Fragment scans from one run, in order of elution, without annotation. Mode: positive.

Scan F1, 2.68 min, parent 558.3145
{362.1962, 4.9};{361.1910, 19.6};{360.1907, 94.7};{264.1444, 18.4};{263.1369, 100.0};{230.1550, 6.6};{229.1559, 4.5};{199.1438, 13.0};{195.1099, 4.9};{171.1542, 7.2};{70.0649, 8.4}

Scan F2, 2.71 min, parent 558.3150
{361.1923, 23.1};{360.1921, 100.0};{358.1414, 4.5};{326.2055, 9.3};{264.1422, 14.4};{263.1392, 90.2};{231.1621, 4.9};{229.1107, 6.5};{199.1436, 7.3};{195.1132, 6.1};{171.1443, 11.9};{167.1120, 4.5};{126.0542, 7.1};{120.0831, 6.3}

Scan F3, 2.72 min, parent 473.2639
{427.2043, 4.2};{376.2170, 4.4};{360.1845, 6.4};{277.1906, 4.9};{263.1317, 5.2};{245.1257, 6.0};{230.1596, 10.5};{229.1521, 100.0};{218.1384, 6.8};{217.1311, 24.8};{153.1373, 4.1};{120.0761, 7.7};{86.1067, 4.2}

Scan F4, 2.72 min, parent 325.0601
{191.0393, 7.1};{190.0281, 100.0};{184.0845, 9.4};{180.0483, 11.4};{174.0379, 13.7};{173.0615, 10.3};{172.0423, 63.4};{163.1314, 7.7};{149.0009, 7.1};{146.0241, 23.1};{139.0503, 13.1};{128.0516, 7.1};{118.0314, 7.7};{110.0685, 10.0}

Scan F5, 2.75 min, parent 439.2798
{327.2031, 20.6};{326.2035, 93.8};{316.1792, 9.7};{239.0889, 9.2};{230.1594, 27.4};{229.1562, 100.0};{212.1509, 23.1};{211.1415, 42.5};{203.1027, 9.7};{197.1694, 10.7};{184.1474, 12.7};{183.1491, 57.2};{87.1033, 9.2};{71.0663, 9.9}

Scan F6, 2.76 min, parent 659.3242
{491.2499, 17.0};{415.1831, 10.2};{360.2025, 9.9};{345.1703, 14.9};{344.1782, 100.0};{316.1656, 11.9};{245.1243, 10.2};{229.1208, 14.0};{227.1096, 17.0};{217.1269, 10.2};{202.1228, 10.7};{199.1070, 11.0};{194.0670, 12.5};{169.0906, 28.7}

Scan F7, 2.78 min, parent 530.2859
{284.1354, 7.8};{230.1564, 11.1};{229.1540, 100.0};{217.1311, 4.6};{155.0804, 23.8};{127.0862, 19.6}

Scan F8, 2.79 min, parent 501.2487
{365.2186, 13.2};{337.2209, 29.5};{261.1216, 32.4};{245.1287, 18.4};{240.1716, 24.2};{233.1222, 17.2};{230.1125, 100.0};{217.1338, 18.4};{213.0869, 32.6};{183.1477, 49.6};{155.0804, 59.9};{136.0750, 42.6};{120.0797, 15.3};{70.0634, 20.0}

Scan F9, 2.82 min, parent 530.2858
{302.1441, 4.7};{284.1402, 5.2};{230.1588, 13.2};{229.1545, 100.0};{217.1323, 6.4};{155.0797, 25.1};{127.0859, 21.9};{120.0807, 4.0};{70.0645, 7.5}

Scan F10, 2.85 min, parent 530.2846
{302.1482, 6.1};{230.1536, 14.9};{229.1543, 100.0};{155.0795, 22.9};{127.0863, 20.3};{70.0650, 6.9}

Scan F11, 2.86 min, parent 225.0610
{225.0636, 17.6};{208.0581, 4.2};{207.0551, 22.2};{197.0663, 5.5};{181.0617, 9.5};{180.0639, 15.0};{179.0600, 100.0};{178.0267, 5.8};{153.0428, 7.2};{152.0509, 11.3};{101.9457, 7.9};{86.1009, 6.2}

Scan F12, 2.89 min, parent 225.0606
{220.0573, 6.1};{211.0828, 6.6};{210.0561, 8.5};{207.0551, 43.9};{199.0715, 6.8};{181.0727, 5.9};{180.0668, 17.8};{179.0574, 100.0};{171.0532, 14.9};{163.1154, 7.8};{154.0624, 7.3};{153.0282, 8.5};{152.0510, 8.5};{138.0827, 7.8}

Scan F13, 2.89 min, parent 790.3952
{627.3595, 10.1};{586.7779, 10.3};{530.2986, 21.2};{505.2416, 10.3};{439.7860, 10.6};{384.2283, 15.6};{383.2296, 100.0};{337.2142, 20.4};{261.1233, 19.6};{245.1313, 12.7};{244.0922, 9.6};{233.1268, 14.6};{229.1539, 50.7};{155.0783, 18.8}

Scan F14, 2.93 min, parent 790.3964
{790.4060, 25.6};{531.2971, 13.8};{530.2946, 16.0};{505.2501, 7.3};{384.2365, 17.8};{383.2271, 100.0};{286.1767, 20.6};{261.1213, 26.4};{245.1290, 7.7};{233.1257, 21.6};{229.1539, 78.5};{217.1327, 6.8};{155.0770, 10.5};{136.0745, 10.7}

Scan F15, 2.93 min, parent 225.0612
{225.0652, 15.7};{208.0562, 26.8};{207.0549, 47.9};{197.0751, 16.1};{196.0790, 11.8};{184.9594, 13.2};{181.0827, 18.2};{180.0644, 43.9};{179.0586, 100.0};{171.0561, 27.9};{170.0502, 7.5};{152.0478, 18.9};{150.9996, 8.9};{142.9865, 9.3}

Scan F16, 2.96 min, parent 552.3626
{342.2428, 10.0};{325.2240, 4.5};{324.2214, 5.2};{230.1537, 5.3};{229.1536, 100.0};{212.1443, 6.2};{211.1432, 30.9};{183.1496, 23.8};{126.0508, 5.3};{86.0950, 5.8};{70.0651, 4.3}

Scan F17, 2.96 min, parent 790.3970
{531.2991, 11.0};{530.2937, 14.2};{384.2300, 25.6};{383.2289, 100.0};{287.1809, 11.5};{286.1783, 43.7};{261.1236, 20.6};{252.1268, 8.9};{245.1294, 14.1};{233.1308, 10.6};{229.1523, 33.2};{155.0811, 11.1};{136.0762, 8.9};{120.0820, 10.2}

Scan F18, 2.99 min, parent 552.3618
{439.2694, 4.2};{345.6590, 4.4};{342.2402, 6.1};{324.2255, 10.4};{283.1014, 4.2};{261.1300, 4.6};{244.1285, 5.2};{230.1580, 8.6};{229.1543, 100.0};{212.1473, 7.8};{211.1445, 34.6};{183.1451, 41.8};{126.0519, 8.3};{70.0651, 6.8}

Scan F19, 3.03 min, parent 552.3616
{533.0524, 7.9};{506.7624, 12.2};{390.2044, 7.6};{325.2286, 10.6};{324.2261, 7.9};{301.1402, 11.1};{256.1681, 7.9};{255.1752, 7.6};{230.1518, 28.5};{229.1521, 100.0};{212.1431, 9.2};{211.1403, 64.4};{183.1472, 39.7};{155.1554, 8.7}

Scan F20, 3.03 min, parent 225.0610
{225.0626, 12.9};{208.0611, 9.2};{207.0574, 39.2};{197.0708, 9.0};{196.0928, 8.1};{184.9678, 6.4};{181.0874, 8.3};{180.0629, 24.1};{179.0582, 100.0};{178.0296, 7.4};{153.0506, 7.4};{152.0482, 15.8};{130.0391, 6.1};{129.0379, 7.9}

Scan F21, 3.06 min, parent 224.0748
{208.0573, 8.7};{207.0587, 23.7};{180.0629, 17.6};{179.0595, 100.0};{170.0654, 8.3}

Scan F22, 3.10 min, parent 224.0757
{208.0574, 13.0};{207.0544, 49.7};{197.0723, 7.1};{196.0795, 4.1};{180.0631, 17.4};{179.0585, 100.0};{170.0589, 5.9};{153.0426, 7.0};{152.0489, 8.7};{129.0451, 4.8}

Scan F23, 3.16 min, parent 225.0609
{225.0646, 26.6};{212.0469, 6.0};{207.0534, 37.4};{197.0739, 9.2};{180.0664, 22.4};{179.0585, 100.0};{178.0297, 18.8};{176.9767, 5.6};{171.0564, 10.4};{170.0614, 7.2};{154.0502, 7.2};{153.0428, 9.6};{152.0449, 10.6};{101.9521, 5.2}

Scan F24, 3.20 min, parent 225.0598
{225.0580, 15.8};{212.0560, 7.1};{208.0603, 10.4};{207.0536, 58.3};{180.0611, 22.1};{179.0584, 100.0};{178.0305, 30.1};{153.0506, 4.9};{152.0446, 13.1};{150.1000, 5.4};{150.0375, 9.4};{128.0479, 6.1};{120.0388, 5.8};{101.9520, 4.8}

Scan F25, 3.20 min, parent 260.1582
{215.0834, 55.1};{200.1040, 49.3};{198.9094, 47.8};{176.0619, 50.7};{175.0615, 88.4};{174.0547, 46.4};{172.0798, 42.0};{170.9655, 30.4};{160.0686, 50.7};{159.0642, 100.0};{158.0588, 36.2};{147.0544, 43.5};{146.0590, 40.6};{144.0400, 33.3}

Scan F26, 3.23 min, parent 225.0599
{225.0592, 26.4};{208.0600, 8.1};{207.0535, 31.9};{197.0761, 5.9};{184.0591, 4.7};{180.0648, 23.8};{179.0600, 100.0};{178.0300, 11.4};{171.0560, 8.9};{170.0649, 5.3};{153.0527, 8.7};{152.0477, 16.3};{150.0379, 8.3};{105.0648, 8.1}

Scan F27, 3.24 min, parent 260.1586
{260.1616, 100.0};{242.1543, 10.4};{201.0641, 5.3};{200.0351, 7.6};{188.0760, 9.6};{187.0982, 9.6};{186.0593, 8.2};{176.0746, 6.1};{175.0640, 16.8};{172.0727, 8.2};{162.0589, 12.5};{160.0689, 5.3};{159.0653, 16.2};{146.0614, 17.6}

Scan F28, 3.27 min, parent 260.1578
{243.0527, 28.4};{186.0912, 20.6};{184.0765, 29.7};{177.0619, 26.4};{175.0610, 74.8};{173.0728, 28.4};{162.0507, 19.4};{160.0725, 19.4};{159.0678, 100.0};{146.0574, 28.4};{130.0758, 23.9};{116.0528, 19.4};{108.0520, 20.0};{91.0555, 21.3}

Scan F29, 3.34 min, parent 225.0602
{212.0565, 7.1};{208.0617, 5.0};{207.0529, 36.6};{181.0672, 5.3};{180.0645, 30.6};{179.0584, 100.0};{171.0523, 5.6};{152.0486, 10.2}

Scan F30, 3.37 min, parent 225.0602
{225.0630, 11.1};{208.0570, 8.4};{207.0563, 38.5};{197.0702, 5.2};{181.0739, 4.1};{180.0639, 40.4};{179.0585, 100.0};{170.0631, 6.5};{153.0491, 5.3};{152.0437, 5.7}

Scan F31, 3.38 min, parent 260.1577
{258.1545, 21.4};{243.0577, 15.5};{188.0648, 19.7};{186.0908, 30.7};{185.0781, 13.4};{176.0684, 23.1};{175.0626, 100.0};{171.0659, 12.6};{162.0492, 36.5};{159.0681, 61.3};{147.0534, 13.0};{146.0824, 11.8};{133.0438, 12.2};{130.0584, 13.4}

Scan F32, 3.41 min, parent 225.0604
{225.0627, 14.7};{208.0589, 8.0};{207.0557, 31.2};{197.0710, 7.1};{180.0629, 24.7};{179.0589, 100.0};{171.0521, 4.6};{170.0599, 5.3};{153.0453, 4.3};{152.0470, 6.6}

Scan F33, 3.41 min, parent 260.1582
{260.1620, 100.0};{200.9378, 6.1};{188.0698, 11.6};{186.0910, 19.4};{184.0765, 6.7};{176.0624, 12.1};{175.0577, 29.6};{173.0811, 6.1};{172.0754, 11.8};{162.0555, 6.1};{159.0671, 39.2};{158.0593, 6.7};{146.0564, 6.0};{132.0753, 5.2}

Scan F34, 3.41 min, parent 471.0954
{388.1935, 5.4};{377.9635, 7.9};{369.0448, 8.1};{358.4080, 5.9};{306.0946, 12.3};{248.0521, 19.2};{247.0457, 100.0};{246.1384, 6.2};{245.0495, 7.1};{244.1796, 5.7};{226.0646, 7.9};{207.0518, 9.4};{205.0335, 7.4};{186.0622, 5.2}

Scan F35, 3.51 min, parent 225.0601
{225.0618, 14.6};{208.0613, 8.2};{207.0509, 30.2};{198.0745, 6.2};{197.0677, 5.0};{181.0720, 10.9};{180.0664, 69.3};{179.0594, 100.0};{174.0550, 4.2};{154.0567, 7.6};{153.0488, 6.1}

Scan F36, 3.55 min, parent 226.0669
{213.0603, 5.2};{212.0566, 18.6};{207.0539, 28.4};{198.1017, 5.2};{197.0754, 5.8};{186.9240, 5.9};{182.0670, 7.1};{181.0679, 16.0};{180.0647, 84.2};{179.0589, 100.0};{170.0588, 6.7};{153.0450, 6.5};{141.9520, 5.6};{141.0952, 5.8}

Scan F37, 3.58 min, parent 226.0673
{215.0187, 4.2};{212.0618, 9.4};{208.0565, 23.6};{207.0601, 17.6};{206.0753, 5.6};{184.0592, 8.6};{181.0736, 22.8};{180.0659, 90.4};{179.0605, 100.0};{159.0626, 4.0};{153.0511, 10.7}

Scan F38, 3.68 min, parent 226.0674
{212.0561, 8.5};{209.0685, 8.3};{207.0518, 25.0};{205.0330, 6.5};{197.0708, 4.7};{184.0587, 5.4};{181.0645, 28.6};{180.0656, 100.0};{179.0622, 56.1};{171.0573, 9.2};{166.0673, 5.1};{152.0471, 13.4};{140.0444, 4.9}

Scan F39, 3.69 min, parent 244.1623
{242.1500, 49.2};{227.0907, 15.4};{188.0962, 15.4};{185.0788, 63.2};{184.0745, 30.8};{175.0570, 22.9};{173.0846, 30.8};{172.0731, 24.9};{160.0686, 14.9};{159.0680, 100.0};{158.0606, 48.3};{145.0517, 22.9};{120.0832, 13.4};{95.0329, 18.4}

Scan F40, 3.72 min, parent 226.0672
{213.0540, 5.6};{212.0586, 18.0};{208.0610, 9.0};{207.0545, 31.7};{184.0614, 8.6};{183.0513, 5.4};{181.0749, 18.2};{180.0649, 100.0};{179.0588, 79.4};{171.0489, 6.4};{160.0686, 5.6};{154.0459, 6.0};{153.0507, 16.0};{94.0661, 5.6}

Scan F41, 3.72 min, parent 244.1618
{242.1554, 29.9};{211.1011, 10.2};{188.0844, 9.8};{186.0829, 9.8};{185.0761, 22.4};{184.0729, 27.9};{183.0656, 18.1};{181.0874, 13.8};{175.0598, 29.1};{173.0807, 15.4};{172.0723, 42.1};{161.0863, 11.0};{160.0717, 17.7};{159.0676, 100.0}

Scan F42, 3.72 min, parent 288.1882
{288.1891, 9.1};{286.1824, 11.7};{271.1838, 17.2};{270.1843, 100.0};{246.9283, 7.6};{198.0910, 11.5};{186.0900, 9.8};{184.0760, 8.9};{183.0656, 7.6};{173.0767, 9.6};{172.0705, 25.0};{160.0730, 9.6};{159.0674, 94.6};{135.1102, 8.7}

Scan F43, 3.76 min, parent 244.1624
{242.1473, 31.5};{185.0793, 22.2};{184.0693, 40.8};{183.0660, 14.0};{177.0194, 14.8};{175.0590, 42.4};{173.0807, 14.8};{172.0758, 62.6};{160.0712, 29.6};{159.0677, 100.0};{158.0560, 15.9};{156.0809, 13.6};{146.0817, 12.1};{130.0560, 15.6}

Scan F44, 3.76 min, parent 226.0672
{213.0539, 5.4};{212.0594, 19.3};{208.0544, 6.5};{207.0599, 17.8};{185.0550, 5.0};{184.0592, 7.6};{181.0682, 27.5};{180.0654, 100.0};{179.0590, 59.6};{170.0549, 5.2};{156.0861, 6.5};{153.0510, 7.2};{137.9630, 6.3};{116.9609, 5.8}

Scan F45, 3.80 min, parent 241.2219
{239.2373, 14.1};{198.0893, 22.4};{186.0988, 18.1};{185.0837, 63.4};{184.0742, 92.7};{183.0662, 14.6};{174.0806, 14.1};{173.0812, 10.7};{172.0790, 26.3};{160.0721, 10.7};{159.0678, 100.0};{139.0809, 9.3}

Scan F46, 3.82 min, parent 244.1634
{242.1564, 38.4};{185.0794, 25.9};{184.0752, 62.7};{183.0657, 5.3};{175.0584, 17.2};{173.0753, 19.1};{172.0742, 62.6};{168.0831, 4.8};{160.0701, 25.3};{159.0663, 100.0};{158.0611, 8.2};{147.0681, 5.2};{146.0611, 5.2};{130.0596, 4.5}

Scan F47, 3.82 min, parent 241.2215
{215.1116, 8.5};{199.0984, 5.4};{198.0861, 12.0};{196.0789, 7.4};{187.0892, 6.7};{186.0861, 11.3};{185.0810, 74.9};{184.0725, 88.7};{173.0808, 5.4};{172.0774, 45.1};{169.0790, 7.4};{168.0806, 11.3};{159.0666, 100.0};{143.0169, 8.7}

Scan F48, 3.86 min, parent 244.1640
{186.0548, 6.1};{173.0821, 8.1};{172.0755, 53.2};{160.0688, 17.3};{159.0673, 100.0};{130.0675, 4.6}

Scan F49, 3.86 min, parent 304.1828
{304.1858, 14.6};{287.1779, 17.6};{286.1789, 100.0};{216.1039, 6.4};{198.0895, 8.9};{184.0698, 11.7};{176.0709, 18.7};{175.0438, 6.2};{163.1073, 7.0};{161.0704, 5.9};{160.0741, 7.4};{159.0656, 17.4};{146.0638, 5.5};{106.0667, 6.6}

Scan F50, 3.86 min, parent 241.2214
{239.2566, 10.7};{200.0620, 8.7};{187.0894, 8.7};{186.0912, 22.0};{185.0813, 16.8};{184.0736, 25.2};{174.0466, 10.4};{173.0809, 24.9};{172.0734, 51.1};{168.0777, 19.4};{159.0665, 100.0};{146.0592, 7.1};{130.0611, 13.9};{119.0468, 9.1}

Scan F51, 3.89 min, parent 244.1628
{242.1488, 8.4};{231.0273, 11.7};{199.0629, 8.7};{187.0984, 8.4};{185.0831, 24.7};{184.0783, 32.1};{173.0796, 17.1};{172.0735, 34.0};{160.0676, 9.2};{159.0676, 100.0};{158.0643, 8.4};{146.0518, 11.7};{130.0686, 8.7};{120.0460, 9.8}

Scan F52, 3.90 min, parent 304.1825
{304.1869, 10.4};{287.1841, 23.0};{286.1772, 100.0};{240.1353, 9.1};{212.1124, 6.6};{198.0838, 7.9};{184.0737, 16.4};{176.0713, 11.3};{175.0587, 26.0};{174.0553, 11.7};{159.0667, 24.9};{131.0664, 8.3};{130.0662, 7.2};{116.0460, 7.2}

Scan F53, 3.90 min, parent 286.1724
{286.1759, 100.0};{240.1353, 19.5};{200.0685, 14.7};{198.0917, 18.3};{186.0623, 13.2};{184.0766, 16.8};{183.0662, 12.6};{175.0597, 18.6};{172.0764, 20.1};{160.0727, 15.0};{159.0658, 21.9};{154.0622, 10.8};{146.0619, 23.1};{103.0559, 11.4}

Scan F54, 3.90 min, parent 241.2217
{186.0610, 26.9};{185.0779, 49.0};{184.0733, 55.9};{172.0724, 60.0};{159.0663, 100.0};{130.0613, 15.2}

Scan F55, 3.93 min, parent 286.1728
{286.1764, 100.0};{240.1351, 17.2};{212.1308, 9.3};{198.0885, 24.7};{197.0712, 9.8};{188.0642, 11.4};{186.0507, 13.0};{185.0768, 10.3};{184.0773, 44.3};{175.0573, 23.6};{172.0799, 13.5};{160.0725, 14.9};{156.0781, 8.8};{130.0684, 13.8}

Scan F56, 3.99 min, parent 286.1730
{284.2014, 21.7};{268.1703, 23.6};{240.1330, 30.5};{199.0943, 17.0};{198.0901, 84.9};{188.0676, 23.0};{186.0522, 38.1};{184.0731, 100.0};{183.0653, 27.7};{176.0685, 21.1};{175.0606, 17.3};{172.0757, 31.4};{159.0694, 54.4};{158.0611, 54.4}

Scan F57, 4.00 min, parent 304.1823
{304.1833, 14.1};{287.1763, 12.1};{286.1771, 100.0};{285.2329, 7.6};{271.1535, 7.3};{188.0667, 6.7};{185.0804, 6.5};{184.0766, 9.3};{176.0636, 8.4};{175.0585, 27.0};{174.0600, 19.1};{160.0685, 10.1};{146.0640, 21.9};{105.0515, 5.9}

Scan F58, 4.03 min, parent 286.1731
{240.1351, 28.6};{212.1048, 25.7};{198.0892, 99.7};{188.0672, 25.0};{186.0622, 20.7};{184.0749, 100.0};{183.0654, 54.3};{175.0607, 27.9};{174.0551, 29.0};{168.0762, 22.5};{162.0516, 55.1};{159.0669, 60.1};{158.0565, 20.3};{156.0799, 19.2}

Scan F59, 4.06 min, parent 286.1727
{240.1383, 19.8};{226.1253, 20.1};{199.0986, 21.7};{198.0923, 100.0};{185.0792, 30.5};{184.0756, 95.2};{183.0659, 16.1};{175.0626, 17.2};{172.0788, 35.6};{159.0733, 30.0};{158.0580, 16.1};{156.0781, 17.2};{146.0581, 33.9};{145.0596, 24.9}

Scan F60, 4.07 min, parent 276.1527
{274.1826, 63.3};{230.1218, 10.0};{202.0847, 16.1};{188.0712, 16.1};{178.0485, 20.6};{176.0656, 29.4};{175.0590, 100.0};{174.0584, 9.5};{172.0748, 19.9};{162.0537, 23.2};{160.0646, 10.9};{159.0684, 14.2};{147.0655, 16.1};{132.0459, 28.0}

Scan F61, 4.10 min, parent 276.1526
{274.1862, 76.9};{273.2081, 9.7};{202.0841, 28.0};{188.0737, 22.6};{178.0528, 12.0};{177.0701, 28.2};{176.0629, 28.5};{175.0621, 100.0};{172.0747, 18.2};{160.0641, 15.4};{159.0691, 55.9};{147.0623, 11.8};{144.0442, 9.5};{132.0410, 15.4}

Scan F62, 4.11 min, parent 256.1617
{200.8833, 16.8};{200.0670, 22.4};{188.0663, 52.1};{186.0566, 67.2};{184.0721, 25.0};{176.0666, 14.7};{175.0608, 100.0};{173.0725, 20.7};{172.0738, 33.6};{168.0879, 24.1};{159.0653, 27.1};{148.1387, 15.5};{147.0680, 19.8};{146.0573, 24.6}

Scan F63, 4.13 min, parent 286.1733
{212.1042, 37.2};{202.0851, 21.7};{198.0908, 85.0};{188.0659, 25.1};{186.0679, 23.3};{185.0788, 40.8};{184.0758, 100.0};{183.0659, 43.6};{175.0623, 27.4};{172.0771, 85.8};{162.0546, 21.4};{160.0745, 24.3};{159.0655, 89.1};{158.0596, 45.7}

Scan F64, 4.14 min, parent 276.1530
{274.1795, 100.0};{202.0876, 25.1};{189.0737, 6.7};{188.0723, 21.4};{187.0919, 7.3};{186.0930, 8.2};{176.0657, 11.5};{175.0619, 73.9};{172.0732, 11.2};{162.0546, 14.8};{159.0683, 21.5};{158.0567, 7.3};{147.0666, 15.2};{146.0553, 7.7}

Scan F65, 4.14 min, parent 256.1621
{188.0709, 19.8};{186.0542, 80.5};{185.0825, 23.3};{184.0733, 15.8};{176.0661, 8.6};{175.0614, 100.0};{174.0583, 15.8};{172.0772, 26.7};{159.0637, 18.1};{155.1080, 9.3};{147.0691, 38.8};{146.0581, 42.1};{130.0564, 8.6};{128.0481, 7.7}

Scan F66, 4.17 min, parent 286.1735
{286.1774, 100.0};{240.1382, 7.1};{198.0902, 54.2};{188.0700, 9.1};{186.0592, 14.4};{185.0779, 8.9};{184.0740, 34.8};{183.0654, 13.7};{175.0598, 10.5};{173.0826, 6.7};{172.0766, 32.7};{162.0540, 26.4};{159.0667, 49.0};{158.0604, 17.4}

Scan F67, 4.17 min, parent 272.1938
{270.1849, 100.0};{200.1025, 4.4};{186.0882, 21.3};{185.0824, 49.1};{184.0739, 59.6};{175.0616, 8.2};{173.0850, 5.3};{172.0755, 53.8};{168.0820, 7.6};{162.0526, 12.0};{160.0692, 13.2};{159.0666, 86.5};{158.0579, 8.1};{146.0573, 5.2}

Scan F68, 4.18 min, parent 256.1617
{214.2522, 8.4};{200.0707, 15.6};{198.9093, 10.0};{188.0718, 28.4};{186.0558, 100.0};{185.0892, 10.4};{184.0639, 12.0};{175.0623, 96.4};{172.0758, 25.6};{160.0686, 16.0};{159.0646, 24.4};{147.0677, 22.0};{146.0653, 8.4};{132.0383, 9.2}

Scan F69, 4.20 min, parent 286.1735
{240.1384, 13.5};{226.1223, 18.3};{198.0920, 100.0};{196.0703, 18.9};{186.0817, 25.2};{185.0813, 37.0};{184.0738, 58.4};{183.0673, 30.9};{175.0631, 18.8};{172.0737, 47.0};{162.0548, 39.8};{159.0676, 95.4};{158.0589, 35.2};{146.0576, 20.7}

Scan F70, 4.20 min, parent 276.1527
{274.1804, 57.8};{202.0842, 14.8};{189.0730, 6.0};{188.0698, 20.4};{186.0945, 8.3};{176.0654, 12.9};{175.0618, 100.0};{174.0539, 7.0};{172.0754, 4.9};{162.0526, 4.5};{159.0669, 10.0};{147.0659, 13.9};{146.0603, 15.1}

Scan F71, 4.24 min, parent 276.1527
{276.1566, 24.5};{274.1826, 49.0};{273.1969, 6.9};{202.0851, 17.4};{189.0738, 11.3};{188.0709, 22.5};{187.0966, 5.9};{178.0413, 5.1};{176.0722, 7.0};{175.0602, 100.0};{162.0526, 7.9};{159.0672, 16.5};{147.0628, 5.5};{146.0567, 12.1}

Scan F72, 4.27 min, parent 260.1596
{258.1461, 10.8};{189.0730, 5.7};{188.0683, 27.2};{186.0539, 26.8};{176.0646, 17.6};{175.0612, 100.0};{147.0648, 26.3};{146.0584, 23.0}

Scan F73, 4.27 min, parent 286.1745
{240.1381, 12.3};{212.1066, 17.7};{199.0929, 16.5};{198.0906, 100.0};{188.0684, 12.3};{186.0816, 27.7};{185.0797, 22.6};{184.0736, 68.1};{183.0658, 37.4};{174.0548, 15.5};{172.0737, 40.5};{162.0530, 18.6};{159.0667, 70.6};{158.0565, 30.8}

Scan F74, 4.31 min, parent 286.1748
{226.1213, 14.2};{212.1061, 14.2};{199.0927, 14.0};{198.0905, 100.0};{185.0818, 27.0};{184.0738, 63.7};{183.0667, 24.4};{174.0560, 10.5};{172.0741, 26.8};{162.0533, 28.4};{160.0723, 9.7};{159.0671, 53.1};{158.0599, 22.1};{146.0576, 11.1}

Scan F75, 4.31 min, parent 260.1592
{258.1494, 18.8};{202.0859, 5.4};{189.0754, 11.1};{188.0674, 28.1};{187.0604, 4.5};{186.0538, 45.7};{176.0667, 17.8};{175.0614, 100.0};{159.0651, 4.6};{147.0666, 22.2};{146.0600, 17.5}

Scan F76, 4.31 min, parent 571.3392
{404.3831, 4.1};{376.2422, 5.0};{288.1933, 15.0};{287.1882, 15.3};{286.1779, 100.0};{270.1815, 4.5};{270.0843, 5.7}

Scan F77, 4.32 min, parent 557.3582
{416.8472, 8.3};{296.2053, 11.0};{288.1948, 25.2};{287.7211, 8.3};{287.1834, 60.4};{286.9512, 11.0};{286.1751, 100.0};{272.2010, 64.5};{270.3253, 8.3};{270.1831, 84.5};{264.1359, 7.6};{201.1181, 11.0};{196.0789, 7.6};{159.0623, 8.3}

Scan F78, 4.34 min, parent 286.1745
{226.1221, 17.6};{212.1055, 15.3};{198.0905, 100.0};{186.0811, 40.8};{185.0824, 23.3};{184.0748, 86.7};{183.0663, 42.7};{175.0618, 31.9};{174.0562, 15.0};{172.0747, 42.4};{162.0551, 32.5};{160.0713, 21.0};{159.0675, 95.6};{158.0587, 34.8}

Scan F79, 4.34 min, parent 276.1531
{274.2955, 5.8};{274.1823, 87.7};{273.2031, 32.9};{230.1033, 5.8};{204.0944, 5.8};{188.0688, 9.6};{176.0646, 10.5};{175.0612, 100.0};{174.0544, 11.3};{173.0811, 7.5};{160.0696, 16.2};{159.0671, 12.7};{147.0686, 9.4};{146.0623, 13.6}

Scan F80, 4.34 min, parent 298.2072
{225.0631, 25.4};{213.1161, 14.1};{210.0841, 20.4};{200.1164, 16.2};{198.0890, 14.1};{196.0704, 15.5};{186.0883, 33.1};{184.0758, 38.0};{175.0620, 24.0};{173.0727, 18.3};{172.0764, 100.0};{159.0648, 85.2};{146.0594, 17.6};{116.0528, 13.4}

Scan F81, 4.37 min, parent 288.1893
{286.1797, 50.2};{198.0899, 19.7};{186.0892, 28.1};{185.0761, 8.1};{184.0744, 21.0};{183.0666, 10.2};{176.0654, 11.4};{175.0611, 27.3};{172.0752, 38.1};{162.0544, 26.8};{160.0712, 11.8};{159.0670, 100.0};{158.0603, 16.4};{146.0591, 7.9}

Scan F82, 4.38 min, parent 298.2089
{296.1992, 22.9};{256.1789, 19.0};{186.0882, 19.6};{184.0677, 26.8};{174.0432, 20.3};{173.0835, 30.1};{172.0753, 100.0};{160.0733, 32.0};{159.0674, 51.0};{146.0593, 19.6};{130.0684, 19.0};{120.0485, 20.3};{116.9815, 17.7};{103.0557, 22.2}

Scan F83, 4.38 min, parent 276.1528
{274.1825, 100.0};{273.2016, 27.5};{189.0701, 6.5};{188.0699, 24.5};{176.0703, 9.0};{175.0617, 52.3};{173.0839, 5.8};{161.0786, 4.5};{160.0707, 11.2};{159.0660, 5.7};{147.0673, 6.5};{146.0613, 6.3}

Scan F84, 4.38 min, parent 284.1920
{212.1081, 18.9};{200.0759, 25.0};{198.0901, 100.0};{188.0710, 21.6};{186.0582, 24.5};{185.0796, 44.7};{184.0760, 87.9};{183.0652, 45.9};{175.0596, 37.1};{174.0565, 26.3};{172.0741, 43.8};{160.0732, 25.2};{159.0695, 96.2};{130.0667, 18.9}

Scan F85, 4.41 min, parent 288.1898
{286.1785, 39.3};{270.1824, 8.9};{198.0896, 21.5};{188.0695, 9.3};{186.0892, 34.1};{185.0801, 7.2};{184.0747, 18.0};{175.0612, 19.0};{173.0785, 7.2};{172.0746, 42.8};{162.0543, 37.2};{160.0723, 11.9};{159.0670, 100.0};{158.0579, 14.3}

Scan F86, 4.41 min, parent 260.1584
{258.1446, 18.7};{202.0892, 6.9};{189.0748, 13.3};{188.0648, 16.8};{187.0522, 4.5};{186.0526, 35.6};{176.0678, 9.6};{175.0605, 100.0};{147.0656, 21.8};{146.0577, 14.5};{130.0629, 7.0}

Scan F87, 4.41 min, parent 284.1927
{226.1220, 16.5};{212.1013, 13.7};{198.0904, 100.0};{186.0796, 17.0};{185.0855, 15.3};{184.0752, 53.4};{183.0689, 15.6};{176.0708, 12.1};{175.0613, 13.9};{172.0757, 49.3};{162.0523, 19.8};{160.0727, 14.5};{159.0669, 78.6};{158.0581, 34.9}

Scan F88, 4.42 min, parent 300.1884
{298.2140, 100.0};{226.1254, 18.7};{216.1064, 16.4};{212.1097, 14.2};{198.0845, 15.3};{188.0649, 19.1};{175.0617, 12.4};{173.0752, 9.9};{172.0733, 42.3};{162.0509, 9.0};{161.0679, 9.2};{160.0759, 19.4};{159.0656, 64.6};{158.0592, 10.1}

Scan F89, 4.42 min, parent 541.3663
{273.2024, 12.3};{272.2001, 81.4};{271.1883, 23.9};{270.1847, 100.0}

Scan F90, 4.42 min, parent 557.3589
{327.4077, 6.4};{298.2278, 5.5};{289.1980, 13.7};{288.1944, 100.0};{286.1837, 28.0};{285.2084, 6.0};{284.1974, 20.7};{274.2029, 6.6};{273.1977, 13.5};{272.1983, 96.9};{271.1835, 36.3};{270.1834, 83.9};{259.1461, 5.1};{185.0810, 5.1}

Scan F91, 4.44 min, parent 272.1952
{270.1864, 64.5};{186.0883, 13.2};{185.0813, 28.9};{184.0758, 62.1};{173.0797, 10.9};{172.0755, 67.3};{168.0811, 6.3};{160.0724, 13.4};{159.0682, 100.0};{158.0598, 4.1}

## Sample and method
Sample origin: Pseudomonas aeruginosa
Mass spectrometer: microTOF LC
This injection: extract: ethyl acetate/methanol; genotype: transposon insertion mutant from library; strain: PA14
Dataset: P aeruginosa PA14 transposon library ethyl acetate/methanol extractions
